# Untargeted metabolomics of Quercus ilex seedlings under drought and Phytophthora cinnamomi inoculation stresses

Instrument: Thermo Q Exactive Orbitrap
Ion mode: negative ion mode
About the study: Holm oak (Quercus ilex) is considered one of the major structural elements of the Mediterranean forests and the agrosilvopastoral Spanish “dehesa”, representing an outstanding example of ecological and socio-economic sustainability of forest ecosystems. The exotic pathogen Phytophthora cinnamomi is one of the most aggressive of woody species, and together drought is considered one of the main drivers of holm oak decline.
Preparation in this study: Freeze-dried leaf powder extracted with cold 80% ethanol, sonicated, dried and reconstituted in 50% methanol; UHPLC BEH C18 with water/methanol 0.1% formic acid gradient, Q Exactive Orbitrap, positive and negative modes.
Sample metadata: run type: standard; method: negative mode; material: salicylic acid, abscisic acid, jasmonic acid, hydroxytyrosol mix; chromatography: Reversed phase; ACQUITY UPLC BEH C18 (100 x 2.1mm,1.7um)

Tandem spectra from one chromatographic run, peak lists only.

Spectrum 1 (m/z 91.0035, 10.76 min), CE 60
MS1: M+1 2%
m/e: 55.0495,58.9030
Int.: 100,92

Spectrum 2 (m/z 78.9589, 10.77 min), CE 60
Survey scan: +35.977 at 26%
m/e: 78.9591,62.9642
Int.: 100,1

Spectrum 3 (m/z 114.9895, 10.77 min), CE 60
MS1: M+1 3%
m/e: 68.9958,97.9313,99.9258,114.9896,69.9990
Int.: 100,15,7,3,3

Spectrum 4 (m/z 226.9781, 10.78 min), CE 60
m/e: 78.9590,68.9958,130.9836,102.9887,136.9321,158.9784,112.9856,164.9270,180.9223,86.9939,62.9640,70.9988,114.9884,96.9697,117.0047,124.1331,109.0892,171.1145,73.0648
Int.: 100,84,58,52,36,22,22,17,13,9,5,3,3,2,2,2,2,2,1

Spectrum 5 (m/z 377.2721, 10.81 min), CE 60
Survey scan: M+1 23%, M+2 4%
m/e: 68.9957,78.9590,104.9536,299.7808,246.8805,110.9756,179.0874,112.9856,78.0474,69.0677,65.0653,53.0736,56.9210,59.0770
Int.: 100,78,77,72,67,58,54,50,44,42,42,40,37,36

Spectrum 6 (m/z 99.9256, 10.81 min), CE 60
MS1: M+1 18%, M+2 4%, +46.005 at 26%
m/e: 99.9258,83.9314,68.9862
Int.: 100,2,2

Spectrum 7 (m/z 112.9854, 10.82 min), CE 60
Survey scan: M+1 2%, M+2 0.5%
m/e: 68.9958,112.9856
Int.: 100,2

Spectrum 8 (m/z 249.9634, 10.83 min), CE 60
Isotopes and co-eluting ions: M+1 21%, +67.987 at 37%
m/e: 68.9958,113.9889,112.9856,60.9871,69.9991,154.9741,155.9772,78.9591,61.9883,113.0442,71.9660,77.0846,93.9046,96.1247,69.9959,54.0092
Int.: 100,51,49,35,28,18,15,11,9,5,5,4,4,4,4,3

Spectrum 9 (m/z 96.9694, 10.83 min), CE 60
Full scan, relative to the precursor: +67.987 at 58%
m/e: 78.9590,96.9696
Int.: 100,9

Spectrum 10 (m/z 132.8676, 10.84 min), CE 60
m/e: 132.8678,115.9207,102.9319,100.9336,117.9189,99.9258,102.9381,101.9241,104.9868,96.9697,78.9591,101.9334,90.9714,85.9290,58.9665,52.9371
Int.: 100,80,76,46,25,25,16,11,7,4,3,3,3,2,1,1

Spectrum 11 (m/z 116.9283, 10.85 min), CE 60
m/e: 116.9285,99.9258,100.9260
Int.: 100,89,4

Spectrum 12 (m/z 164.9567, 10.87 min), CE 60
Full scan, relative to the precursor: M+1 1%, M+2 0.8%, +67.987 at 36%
m/e: 78.9591,96.9696
Int.: 100,54

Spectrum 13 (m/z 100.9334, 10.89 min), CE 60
m/e: 100.9336,83.9309,98.9316
Int.: 100,19,1

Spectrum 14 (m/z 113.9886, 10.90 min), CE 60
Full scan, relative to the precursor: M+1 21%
m/e: 68.9958,69.9991,113.9889,97.9312
Int.: 100,95,4,2

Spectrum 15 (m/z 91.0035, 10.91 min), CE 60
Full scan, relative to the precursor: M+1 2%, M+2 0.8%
m/e: 65.0315,61.8951
Int.: 100,90

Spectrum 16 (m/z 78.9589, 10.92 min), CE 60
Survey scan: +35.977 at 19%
m/e: 78.9591,62.9641
Int.: 100,1

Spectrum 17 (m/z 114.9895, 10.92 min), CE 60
m/e: 68.9958,97.9313,99.9259,114.9894,69.9991
Int.: 100,12,8,3,2

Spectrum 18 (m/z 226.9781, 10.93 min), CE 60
m/e: 78.9590,68.9958,102.9887,130.9836,136.9320,158.9785,112.9855,164.9271,180.9221,86.9938,70.9988,126.9051,62.9641,114.9886,197.7713,96.9696,152.9272,117.0040,157.0460,182.8605,63.8839
Int.: 100,57,50,48,36,24,17,17,16,11,4,3,3,2,2,2,2,2,1,1,1

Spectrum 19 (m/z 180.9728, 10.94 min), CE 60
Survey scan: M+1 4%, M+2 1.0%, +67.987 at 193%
m/e: 68.9958,112.9856,86.9864,78.9590,84.9907,92.9938,136.9840
Int.: 100,50,23,2,2,1,1

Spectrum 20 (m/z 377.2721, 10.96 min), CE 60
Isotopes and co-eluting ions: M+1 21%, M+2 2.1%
m/e: 68.9957,78.9588,112.9854,233.1332,104.9538,142.0178,62.9186
Int.: 100,97,73,63,50,49,37

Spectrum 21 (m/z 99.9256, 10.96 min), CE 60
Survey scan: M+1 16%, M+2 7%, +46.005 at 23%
m/e: 99.9258,97.5091,75.0437,50.1654,59.4305
Int.: 100,1,1,1,1

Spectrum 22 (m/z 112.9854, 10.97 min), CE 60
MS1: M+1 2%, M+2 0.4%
m/e: 68.9958,112.9857
Int.: 100,3

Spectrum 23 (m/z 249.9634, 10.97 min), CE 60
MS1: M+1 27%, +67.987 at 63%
m/e: 68.9958,112.9855,113.9890,69.9990,154.9741,60.9870,155.9766,78.9590,177.0976,185.2017,58.9914,70.0240,67.0979,61.9885
Int.: 100,63,52,25,23,19,17,15,6,6,5,5,4,4

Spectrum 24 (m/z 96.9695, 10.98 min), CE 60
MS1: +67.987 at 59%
m/e: 78.9590,96.9696
Int.: 100,9

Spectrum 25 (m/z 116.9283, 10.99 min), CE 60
m/e: 116.9285,99.9258,100.9258
Int.: 100,88,6

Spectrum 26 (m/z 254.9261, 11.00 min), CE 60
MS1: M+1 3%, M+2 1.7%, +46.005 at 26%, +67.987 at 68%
m/e: 78.9591,186.9390,112.9856
Int.: 100,25,2

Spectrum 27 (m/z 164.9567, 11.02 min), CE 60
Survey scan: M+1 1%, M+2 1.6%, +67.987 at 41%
m/e: 78.9591,96.9696
Int.: 100,53

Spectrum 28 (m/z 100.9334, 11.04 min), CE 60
m/e: 100.9336,83.9308,98.9320
Int.: 100,15,1

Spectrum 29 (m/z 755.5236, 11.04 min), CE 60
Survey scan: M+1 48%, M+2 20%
m/e: 100.9336,130.9442,115.9207,99.9257,83.9310,112.9856,742.2610,679.8839
Int.: 100,33,33,9,1,1,1,1

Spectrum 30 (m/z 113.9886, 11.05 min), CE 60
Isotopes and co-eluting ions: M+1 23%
m/e: 68.9958,69.9991,113.9888,97.9314
Int.: 100,94,5,2

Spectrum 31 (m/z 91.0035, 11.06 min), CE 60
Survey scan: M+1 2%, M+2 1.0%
m/e: 54.4100,86.0619,78.9347,56.7706
Int.: 100,90,86,83

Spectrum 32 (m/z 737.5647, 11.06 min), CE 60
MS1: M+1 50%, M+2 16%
m/e: 68.9958,112.9856,401.0252,112.8451,355.2292,465.2140,387.8499,194.7774,72.9175
Int.: 100,62,2,2,2,2,2,2,1

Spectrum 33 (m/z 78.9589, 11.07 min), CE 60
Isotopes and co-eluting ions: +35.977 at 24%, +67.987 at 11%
m/e: 78.9590,62.9641
Int.: 100,1

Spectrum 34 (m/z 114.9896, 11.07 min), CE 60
m/e: 68.9958,97.9313,99.9258,69.9991,114.9903
Int.: 100,12,9,3,3

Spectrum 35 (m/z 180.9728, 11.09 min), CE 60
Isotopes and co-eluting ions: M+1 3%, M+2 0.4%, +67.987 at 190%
m/e: 68.9957,112.9856,86.9863,84.9908,78.9590
Int.: 100,50,21,2,2

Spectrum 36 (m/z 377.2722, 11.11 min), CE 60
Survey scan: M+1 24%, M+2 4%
m/e: 68.9958,112.9857,78.9588,110.9758,79.9575,95.9248,104.9462,85.1060,96.8847
Int.: 100,74,63,60,54,40,38,37,35

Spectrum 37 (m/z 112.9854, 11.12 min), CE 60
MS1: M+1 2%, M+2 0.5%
m/e: 68.9957,112.9856
Int.: 100,2

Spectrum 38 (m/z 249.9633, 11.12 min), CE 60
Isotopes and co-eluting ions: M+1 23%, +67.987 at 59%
m/e: 68.9957,112.9853,113.9889,60.9872,69.9990,155.9774,154.9733,78.9589,61.9881,58.9913,74.8889,62.0087,74.9101
Int.: 100,73,67,33,29,21,19,19,8,8,6,6,5

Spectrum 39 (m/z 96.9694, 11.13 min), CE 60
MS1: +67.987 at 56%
m/e: 78.9590,96.9696
Int.: 100,9

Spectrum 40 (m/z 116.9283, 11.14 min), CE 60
m/e: 116.9285,99.9258,100.9259
Int.: 100,91,6
